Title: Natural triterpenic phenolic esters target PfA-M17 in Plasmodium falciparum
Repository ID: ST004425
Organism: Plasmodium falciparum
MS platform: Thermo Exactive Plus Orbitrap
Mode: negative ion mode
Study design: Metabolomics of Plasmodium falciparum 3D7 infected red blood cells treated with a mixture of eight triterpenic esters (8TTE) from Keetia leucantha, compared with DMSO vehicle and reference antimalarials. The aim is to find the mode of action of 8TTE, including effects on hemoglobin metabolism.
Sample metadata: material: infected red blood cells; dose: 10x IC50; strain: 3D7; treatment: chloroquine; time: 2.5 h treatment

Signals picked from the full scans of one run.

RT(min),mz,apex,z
6.05,155.001,7.7e5,1
6.06,141.017,4.5e6,-
6.08,141.017,4.2e6,-
6.08,164.071,9.8e5,-
6.11,87.045,3.8e6,-
6.15,87.045,3.8e6,-
6.15,245.043,1.2e6,1
6.16,176.056,5.3e5,1
6.23,247.093,2.5e6,1
6.23,164.075,4.5e5,1
6.24,87.045,3.3e6,-
6.24,246.074,2.6e6,1
6.24,329.150,1.2e6,1
6.24,351.132,1.2e6,1
6.24,147.045,1.1e6,1
6.24,260.059,6.6e5,1
6.29,87.045,3.7e6,-
6.31,141.017,3.5e6,-
6.38,87.045,3.9e6,-
6.41,211.001,5.1e5,-
6.43,141.017,4.1e6,-
6.43,267.073,1.9e6,1
6.43,96.969,7.1e5,-
6.44,87.045,4.1e6,-
6.46,87.045,3.8e6,-
6.46,96.969,8.8e5,-
6.50,87.045,4.3e6,-
6.50,96.969,1.4e6,-
6.52,141.017,4.1e6,-
6.53,158.118,5.6e5,-
6.56,467.034,1.1e6,1
6.58,87.045,4.4e6,-
6.58,96.969,4.1e6,-
6.63,87.045,4.2e6,-
6.66,543.029,1.2e6,1
6.66,304.114,8.2e5,1
6.72,160.935,4.4e5,-
6.73,196.894,6.7e5,-
6.76,178.972,2.6e6,1
6.76,174.946,8.4e5,-
6.77,216.928,1.8e6,-
6.77,122.966,6.2e5,-
6.77,156.990,5.8e5,-
6.78,196.894,7.4e5,-
6.79,412.881,1.1e6,-
6.80,314.905,1.1e6,-
6.80,122.966,7.7e5,-
6.83,231.098,1.8e6,1
6.83,510.858,5.5e5,-
6.84,140.976,2.9e6,-
6.85,116.928,1.2e6,-
6.87,156.990,1.4e6,-
6.89,139.980,6.9e5,-
6.91,140.976,3.4e6,-
6.91,292.914,1.0e6,-
6.91,119.035,8.4e5,-
6.93,98.974,4.3e6,-
6.94,116.928,1.2e6,-
6.94,122.966,7.8e5,-
6.94,206.085,6.9e5,-
6.95,158.925,9.2e5,-
6.98,140.976,4.0e6,-
6.98,139.980,9.5e5,-
6.98,176.056,6.7e5,-
7.00,156.990,4.6e6,-
7.00,195.020,1.3e6,-
7.00,304.114,7.1e5,1
7.01,402.091,7.2e5,-
7.01,490.880,6.7e5,-
7.01,293.060,4.9e5,-
7.02,292.914,1.8e6,-
7.02,345.070,9.4e5,-
7.03,178.940,1.8e6,-
7.03,195.021,1.3e6,-
7.04,292.929,2.1e6,-
7.04,194.872,1.5e6,-
7.04,194.954,6.6e5,-
7.04,292.786,5.0e5,-
7.04,293.061,4.6e5,-
7.05,194.926,1.8e6,-
7.05,194.936,5.7e5,-
7.05,176.918,5.0e5,-
7.06,139.980,1.4e6,-
7.06,194.909,6.4e5,3
7.07,194.869,7.7e5,-
7.07,194.921,7.2e5,-
7.09,176.932,2.6e6,-
7.09,176.931,1.4e6,-
7.09,194.937,1.2e6,-
7.09,176.928,4.3e5,-
7.10,96.943,4.1e6,-
7.11,96.976,4.7e6,-
7.11,96.959,2.3e6,-
7.11,96.958,2.1e6,-
7.11,158.925,2.0e6,-
7.11,96.981,1.9e6,-
7.11,97.973,1.4e6,-
7.11,96.986,1.2e6,-
7.11,245.042,1.2e6,-
7.11,96.955,9.6e5,-
